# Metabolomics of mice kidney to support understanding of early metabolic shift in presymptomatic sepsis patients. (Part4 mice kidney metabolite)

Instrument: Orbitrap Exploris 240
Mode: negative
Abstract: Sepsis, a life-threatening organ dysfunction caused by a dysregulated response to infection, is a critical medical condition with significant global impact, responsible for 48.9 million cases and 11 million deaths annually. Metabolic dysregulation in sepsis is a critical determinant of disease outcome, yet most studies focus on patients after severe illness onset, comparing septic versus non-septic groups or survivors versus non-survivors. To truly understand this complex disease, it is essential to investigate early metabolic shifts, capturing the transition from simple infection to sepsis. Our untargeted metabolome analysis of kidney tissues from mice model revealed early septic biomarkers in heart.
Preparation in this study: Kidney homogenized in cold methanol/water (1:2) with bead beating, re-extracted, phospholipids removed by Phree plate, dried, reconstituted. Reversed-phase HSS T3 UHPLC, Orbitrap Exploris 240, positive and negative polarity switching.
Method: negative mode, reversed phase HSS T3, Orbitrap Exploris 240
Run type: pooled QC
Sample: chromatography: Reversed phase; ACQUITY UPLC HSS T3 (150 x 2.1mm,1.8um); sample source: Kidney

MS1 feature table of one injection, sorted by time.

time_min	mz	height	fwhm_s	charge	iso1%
7.20	476.273	6.6e4	3	-	-
7.20	413.277	6.5e4	5	-	-
7.22	243.124	1.3e5	6	-	-
7.22	529.249	1.2e5	4	1	32
7.22	146.961	9.9e4	123	-	-
7.22	335.111	9.0e4	3	-	-
7.22	543.266	6.8e4	3	-	-
7.22	415.256	6.1e4	4	-	-
7.23	173.082	8.1e4	5	-	-
7.23	774.420	7.8e4	3	-	-
7.23	895.979	6.6e4	3	-	-
7.23	671.318	6.0e4	3	-	-
7.24	211.098	3.1e5	4	1	11
7.24	406.198	2.0e5	3	1	21
7.24	255.066	1.6e5	3	-	-
7.24	183.005	1.4e5	3	-	-
7.24	575.269	1.0e5	3	-	-
7.24	167.108	9.4e4	3	-	-
7.24	507.282	5.5e4	3	-	-
7.25	185.082	1.4e5	4	-	-
7.25	935.488	1.1e5	3	-	-
7.25	597.325	9.0e4	3	-	-
7.25	249.032	9.0e4	3	-	-
7.25	360.239	5.4e4	4	-	-
7.26	484.153	3.1e5	3	-	-
7.26	390.240	2.0e5	4	1	24
7.26	725.407	1.0e5	3	-	-
7.26	375.166	5.7e4	5	-	-
7.26	504.232	5.4e4	6	-	-
7.27	299.934	3.2e5	3	-	-
7.27	301.931	1.4e5	3	-	-
7.27	247.963	1.0e5	3	-	-
7.27	299.096	7.5e4	3	-	-
7.27	372.214	6.8e4	4	-	-
7.28	125.097	1.5e5	3	-	-
7.28	209.079	1.4e5	3	-	-
7.28	270.020	1.3e5	3	-	-
7.28	803.916	1.2e5	3	2	53
7.28	332.020	1.0e5	3	-	-
7.28	287.023	8.5e4	3	-	-
7.28	471.283	5.8e4	5	-	-
7.28	844.383	5.4e4	3	-	-
7.29	224.027	2.5e5	3	-	-
7.29	329.927	1.8e5	3	-	-
7.29	225.025	1.8e5	3	-	-
7.29	482.055	1.4e5	3	-	-
7.29	242.038	1.0e5	3	-	-
7.29	571.297	9.4e4	3	1	36
7.29	493.281	9.0e4	3	-	-
7.29	503.309	8.8e4	3	-	-
7.29	331.924	7.4e4	3	-	-
7.29	287.044	7.4e4	3	-	-
7.29	225.008	7.3e4	4	-	-
7.29	243.036	6.7e4	3	-	-
7.29	457.303	6.4e4	3	-	-
7.29	323.961	5.3e4	3	-	-
7.30	186.114	2.5e5	3	-	-
7.30	155.071	6.2e4	3	-	-
7.31	816.413	9.2e4	3	-	-
7.32	503.251	3.0e5	3	1	27
7.32	555.301	1.9e5	3	1	29
7.32	487.314	1.7e5	3	-	-
7.32	348.051	1.6e5	3	-	-
7.32	477.286	1.5e5	3	-	-
7.32	441.308	9.7e4	3	-	-
7.32	338.023	6.9e4	3	-	-
7.32	504.304	6.6e4	3	-	-
7.34	356.255	1.9e5	3	-	-
7.34	402.261	1.9e5	3	1	22
7.34	717.394	1.0e5	3	-	-
7.34	392.232	9.9e4	4	-	-
7.34	470.249	6.5e4	4	-	-
7.35	734.410	1.2e5	3	-	-
7.35	145.087	7.5e4	3	-	-
7.36	214.145	2.3e5	3	-	-
7.36	834.441	7.7e4	3	-	-
7.36	303.145	7.4e4	3	-	-
7.37	299.026	1.8e5	3	1	23
7.37	271.061	1.8e5	3	-	-
7.37	656.295	1.3e5	3	-	-
7.37	605.298	7.7e4	3	-	-
7.37	578.279	6.5e4	3	-	-
7.38	253.192	3.2e5	3	-	-
7.38	236.096	2.5e5	3	-	-
7.38	253.051	1.6e5	3	-	-
7.38	357.196	1.2e5	3	-	-
7.38	199.098	1.1e5	5	-	-
7.38	430.165	7.8e4	3	-	-
7.38	371.255	6.3e4	3	-	-
7.38	112.988	5.9e4	9	-	-
7.39	255.062	1.0e5	3	-	-
7.40	224.027	2.3e5	3	-	-
7.40	375.932	2.0e5	3	1	26
7.40	69.493	2.0e5	2	-	-
7.40	225.025	1.9e5	3	-	-
7.40	771.360	1.4e5	3	-	-
7.40	73.490	1.1e5	3	-	-
7.40	357.966	9.6e4	3	-	-
7.40	203.082	8.2e4	5	-	-
7.40	241.073	7.7e4	3	-	-
7.40	242.038	6.6e4	3	-	-
7.40	725.355	6.3e4	2	-	-
7.40	225.008	5.4e4	3	-	-
7.41	287.198	2.1e5	3	-	-
7.41	185.082	1.1e5	3	-	-
7.42	309.101	3.6e5	3	-	-
7.43	210.077	6.3e4	3	-	-
7.45	101.934	3.9e5	12	-	-
7.45	284.036	5.4e4	2	-	-
7.48	569.317	2.4e5	3	1	30
7.48	501.330	1.8e5	3	1	24
7.48	491.301	1.3e5	3	1	29
7.48	500.223	1.2e5	3	-	-
7.48	386.230	1.2e5	3	-	-
7.48	518.320	1.1e5	3	-	-
7.48	455.324	9.4e4	4	-	-
7.49	165.979	2.4e5	3	-	-
7.49	159.103	8.2e4	3	-	-
7.50	255.160	5.6e4	2	-	-
7.51	168.103	1.1e5	3	-	-
7.51	225.150	8.9e4	3	-	-
7.51	213.113	8.5e4	3	-	-
7.52	271.155	1.5e5	3	-	-
7.52	435.958	1.4e5	3	-	-
7.53	518.179	2.1e5	3	-	-
7.53	185.118	1.0e5	3	-	-
7.53	655.367	7.2e4	3	-	-
7.53	440.163	7.0e4	3	-	-
7.55	404.186	4.0e5	3	1	20
7.55	188.951	9.6e4	3	-	-
7.55	144.962	5.3e4	3	-	-
7.56	228.161	2.7e5	3	-	-
7.57	417.213	8.5e4	3	-	-
7.58	250.976	2.1e5	3	-	-
7.58	134.988	1.2e5	3	-	-
7.58	257.176	5.8e4	3	-	-
7.59	345.155	1.0e5	3	-	-
7.59	152.035	9.3e4	3	-	-
7.59	287.150	6.2e4	3	-	-
7.59	474.084	5.9e4	3	-	-
7.60	309.101	3.9e5	3	1	16
7.64	614.414	3.5e5	3	-	-
7.64	568.408	3.5e5	3	-	-
7.64	631.404	3.1e5	3	-	-
7.64	604.385	2.9e5	3	-	-
7.64	627.391	2.5e5	3	-	-
7.64	606.382	1.1e5	3	-	-
7.64	399.977	8.0e4	3	-	-
7.64	221.082	7.1e4	3	-	-
7.68	215.129	3.2e5	3	-	-
7.68	299.198	2.5e5	3	-	-
7.68	431.229	1.5e5	3	1	29
7.68	130.937	1.2e5	21	-	-
7.68	413.192	6.9e4	4	-	-
7.69	329.085	1.1e5	3	-	-
7.71	133.907	5.5e4	11	-	-
7.72	387.099	1.8e5	3	-	-
7.72	371.104	1.5e5	3	-	-
7.72	199.134	1.3e5	3	-	-
7.72	173.118	7.0e4	7	-	-
7.72	530.866	6.1e4	72	-	-
7.73	298.047	2.3e5	3	-	-
7.73	281.027	1.5e5	3	-	-
7.73	299.044	1.4e5	3	-	-
7.73	426.952	1.3e5	3	-	-
7.73	223.028	1.3e5	3	-	-
7.73	429.051	1.3e5	3	-	-
7.73	315.058	1.2e5	3	-	-
7.73	411.980	8.1e4	4	-	-
7.73	542.822	7.1e4	39	-	-
7.73	397.980	6.8e4	5	-	-
7.75	101.934	4.1e5	13	-	-
7.75	133.906	7.7e4	3	-	-
7.75	416.207	7.6e4	3	-	-
7.75	406.846	5.5e4	64	-	-
7.78	253.145	9.2e4	3	-	-
7.79	459.980	3.0e5	3	-	-
7.80	328.904	8.9e4	77	-	-
7.81	540.821	1.4e5	79	-	-
7.82	371.958	3.1e5	3	-	-
7.82	472.834	2.9e5	86	-	-
7.82	370.003	2.4e5	3	1	17
7.82	355.029	2.3e5	3	-	-
7.82	427.989	2.3e5	2	-	-
7.82	386.931	2.1e5	3	-	-
7.82	322.982	2.1e5	3	-	-
7.82	400.972	2.1e5	3	-	-
7.82	377.946	1.5e5	3	-	-
7.82	447.981	1.3e5	3	-	-
7.82	388.927	1.2e5	3	-	-
7.82	328.956	1.1e5	3	-	-
7.82	594.217	1.0e5	3	-	-
7.82	484.915	9.7e4	3	-	-
7.82	462.878	8.6e4	39	-	-
7.82	394.964	8.3e4	3	-	-
7.82	520.910	5.9e4	20	-	-
7.83	365.921	3.3e5	3	-	-
7.83	239.060	1.6e5	3	-	-
7.83	338.985	1.4e5	3	-	-
7.83	469.928	1.3e5	3	-	-
7.83	384.935	9.6e4	57	-	-
7.83	417.960	9.0e4	3	-	-
7.83	223.028	8.8e4	3	-	-
7.83	452.923	7.5e4	64	-	-
7.84	198.932	7.1e4	76	-	-
7.85	223.902	8.5e4	20	-	-
7.86	316.948	1.5e5	79	-	-
7.86	226.966	8.3e4	87	-	-
7.86	315.229	7.0e4	3	-	-
7.89	119.908	3.5e5	22	-	-
7.89	129.976	9.2e4	88	-	-
7.89	207.968	5.6e4	60	-	-
7.90	792.690	8.6e4	66	-	-
7.91	488.238	2.7e5	3	-	-
7.91	420.250	1.5e5	3	-	-
7.91	620.764	7.2e4	49	-	-
7.94	100.937	6.0e4	10	-	-
7.96	428.070	1.8e5	3	-	-
7.96	396.891	9.8e4	77	-	-
7.96	223.134	8.4e4	2	-	-
7.96	418.041	8.2e4	3	-	-
7.97	438.098	1.6e5	3	-	-
7.97	618.763	1.1e5	76	-	-
7.97	219.952	7.9e4	24	-	-
7.97	239.067	7.9e4	5	-	-
7.97	180.067	6.5e4	3	-	-
7.97	598.854	5.6e4	48	-	-
7.98	435.206	7.7e4	3	-	-
7.98	120.908	5.6e4	54	-	-
7.99	446.161	5.6e4	66	-	-
8.01	340.854	9.3e4	78	-	-
8.01	686.752	5.9e4	9	-	-
8.02	239.129	2.7e5	3	-	-
8.02	474.834	1.1e5	78	-	-
8.02	143.914	9.1e4	59	-	-
8.02	488.828	8.5e4	65	1	30
8.02	195.139	8.2e4	2	-	-
8.03	331.249	2.2e5	3	-	-
8.03	473.996	2.0e5	7	1	28
8.03	463.967	1.1e5	7	1	27
8.04	601.762	6.1e4	64	-	-
8.05	429.987	3.4e5	3	-	-
8.05	419.959	2.6e5	3	-	-
8.05	243.160	1.6e5	3	-	-
8.05	421.956	1.1e5	3	-	-
8.05	194.082	7.9e4	3	-	-
8.07	106.944	6.0e4	62	-	-
8.07	435.206	5.4e4	3	-	-
8.08	425.170	7.2e4	62	-	-
8.08	148.919	6.7e4	77	-	-
8.09	660.168	1.3e5	3	-	-
8.09	601.323	1.0e5	3	-	-
8.09	487.993	5.8e4	7	-	-
8.10	390.044	2.9e5	3	-	-
8.10	380.015	2.3e5	3	-	-
8.10	334.010	1.5e5	3	-	-
8.10	203.906	1.3e5	77	-	-
8.10	344.038	1.2e5	3	-	-
8.11	227.165	1.1e5	3	-	-
8.13	346.054	1.6e5	4	-	-
8.13	336.025	1.6e5	3	-	-
8.13	131.952	9.0e4	65	-	-
8.13	223.901	8.4e4	13	-	-
8.13	226.900	7.7e4	57	-	-
8.14	411.305	2.1e5	3	-	-
8.14	457.311	1.0e5	3	-	-
8.14	556.228	7.2e4	3	-	-
8.15	494.790	7.5e4	74	-	-
8.15	337.862	6.3e4	76	-	-
8.18	219.863	1.3e5	57	-	-
8.18	521.774	9.9e4	66	-	-
8.18	182.897	8.8e4	86	-	-
8.18	514.893	7.9e4	62	-	-
8.18	235.858	5.8e4	40	-	-
8.18	375.843	5.8e4	59	-	-
8.19	114.918	9.7e4	55	-	-
8.22	194.082	3.0e5	3	-	-
8.22	258.916	2.6e5	92	-	-
8.22	242.082	5.4e4	3	-	-
8.23	123.902	1.9e5	29	-	-
8.23	371.901	9.1e4	76	-	-
8.25	133.907	1.5e5	56	-	-
8.26	146.935	5.6e4	57	-	-
8.27	437.943	1.5e5	3	-	-
8.27	199.881	6.7e4	23	-	-
8.27	439.888	6.2e4	72	-	-
8.27	153.900	5.3e4	44	-	-
8.28	470.978	3.4e5	3	1	33
8.28	456.006	2.0e5	3	-	-
8.28	525.988	1.5e5	3	-	-
8.28	444.022	8.8e4	3	-	-
8.28	460.950	7.6e4	3	-	-
8.28	508.875	5.8e4	49	-	-
8.29	394.890	3.3e5	86	-	-
8.29	326.903	2.9e5	88	1	10
8.29	193.877	9.2e4	71	-	-
8.29	185.845	7.7e4	54	-	-
8.29	608.809	6.8e4	66	-	-
8.30	378.918	1.4e5	70	-	-
8.30	271.929	6.2e4	38	-	-
8.31	476.776	1.0e5	95	-	-
8.31	127.942	8.0e4	70	-	-
8.31	228.908	6.5e4	51	-	-
8.32	234.924	3.8e5	63	-	-
8.32	180.906	7.4e4	51	-	-
8.32	440.887	6.4e4	63	-	-
8.33	362.941	6.1e4	43	-	-
8.36	212.911	3.3e5	55	-	-
8.36	163.847	1.4e5	49	-	-
8.36	176.875	1.2e5	51	-	-
8.36	158.901	8.8e4	36	-	-
8.36	165.894	7.4e4	57	-	-
8.36	229.862	7.2e4	21	-	-
8.36	338.874	7.0e4	38	-	-
8.36	165.844	6.1e4	40	-	-
8.37	228.846	2.1e5	56	-	-
8.37	303.913	1.4e5	57	-	-
8.37	150.877	1.2e5	55	-	-
8.37	223.901	8.5e4	15	-	-
8.37	194.924	6.8e4	72	-	-
8.38	192.993	2.4e5	65	-	-
8.38	169.925	2.1e5	57	-	-
8.38	158.908	1.7e5	57	-	-
8.38	123.902	1.7e5	5	-	-
8.38	197.890	6.9e4	70	-	-
8.39	724.702	6.2e4	38	-	-
8.39	534.781	5.8e4	32	-	-
8.39	88.933	5.4e4	37	-	-
8.40	343.260	3.2e5	3	1	22
8.40	219.952	1.1e5	47	-	-
8.40	334.864	8.4e4	71	-	-
8.40	172.868	7.5e4	65	-	-
8.40	384.861	7.2e4	68	-	-
8.40	176.909	7.1e4	47	-	-
8.41	279.905	2.0e5	57	-	-
8.41	143.936	1.6e5	65	-	-
8.41	236.929	1.2e5	63	-	-
8.41	533.774	7.9e4	65	-	-
8.41	482.790	7.9e4	52	-	-
8.41	190.934	6.1e4	59	-	-
8.42	328.213	1.7e5	3	-	-
8.43	286.051	1.7e5	3	-	-
8.43	197.924	6.6e4	57	-	-
8.43	299.029	6.1e4	3	-	-
8.44	180.973	3.4e5	125	-	-
8.45	247.902	7.5e4	41	-	-
8.45	316.875	6.7e4	86	-	-
8.47	238.875	2.7e5	57	-	-
8.47	214.867	1.8e5	50	-	-
8.47	299.234	9.7e4	3	-	-
8.47	245.887	5.6e4	62	-	-
8.48	239.067	3.9e5	4	-	-
8.48	293.885	1.0e5	60	-	-
8.48	484.789	8.1e4	60	-	-
8.49	207.837	3.2e5	56	-	-
8.49	333.135	1.8e5	3	-	-
8.49	123.902	1.8e5	22	-	-
8.49	129.867	1.3e5	55	-	-
8.49	350.125	1.2e5	3	-	-
8.49	216.864	1.1e5	53	-	-
8.49	401.123	8.3e4	3	-	-
8.50	223.901	8.5e4	14	-	-
8.50	233.861	8.2e4	40	-	-
8.50	387.286	7.7e4	3	-	-
8.51	213.873	7.4e4	57	-	-
8.51	159.916	6.4e4	71	-	-
8.51	302.912	5.8e4	55	-	-
8.52	248.904	2.5e5	62	-	-
8.52	253.919	1.3e5	68	-	-
8.52	404.846	1.0e5	80	-	-
8.52	328.828	6.4e4	25	-	-
8.52	465.787	6.4e4	64	-	-
8.52	511.828	5.7e4	44	-	-
8.52	453.786	5.3e4	63	-	-
8.53	213.915	3.6e5	57	-	-
8.53	365.140	1.4e5	8	-	-
8.53	159.897	1.3e5	61	-	-
8.53	446.906	9.1e4	43	-	-
8.53	125.899	6.5e4	51	-	-
8.53	197.808	5.3e4	15	-	-
8.54	241.914	1.7e5	63	-	-
8.54	230.843	1.3e5	52	-	-
8.54	382.131	6.4e4	5	-	-
8.55	201.889	3.5e5	57	-	-
8.55	252.916	1.8e5	60	-	-
8.55	209.834	1.1e5	55	-	-
8.55	433.128	7.6e4	7	-	-
8.55	525.808	7.4e4	41	-	-
8.55	304.909	6.4e4	76	-	-
8.55	283.856	5.4e4	50	-	-
8.56	203.886	2.5e5	55	-	-
8.56	240.872	1.1e5	56	-	-
8.57	161.850	1.4e5	55	-	-
8.57	238.937	1.4e5	57	-	-
8.57	223.901	9.6e4	7	-	-
8.57	242.887	9.3e4	55	-	-
8.59	476.831	5.8e4	30	-	-
8.60	224.895	4.0e5	59	-	-
8.60	193.857	7.6e4	51	-	-
8.60	115.903	7.0e4	49	-	-
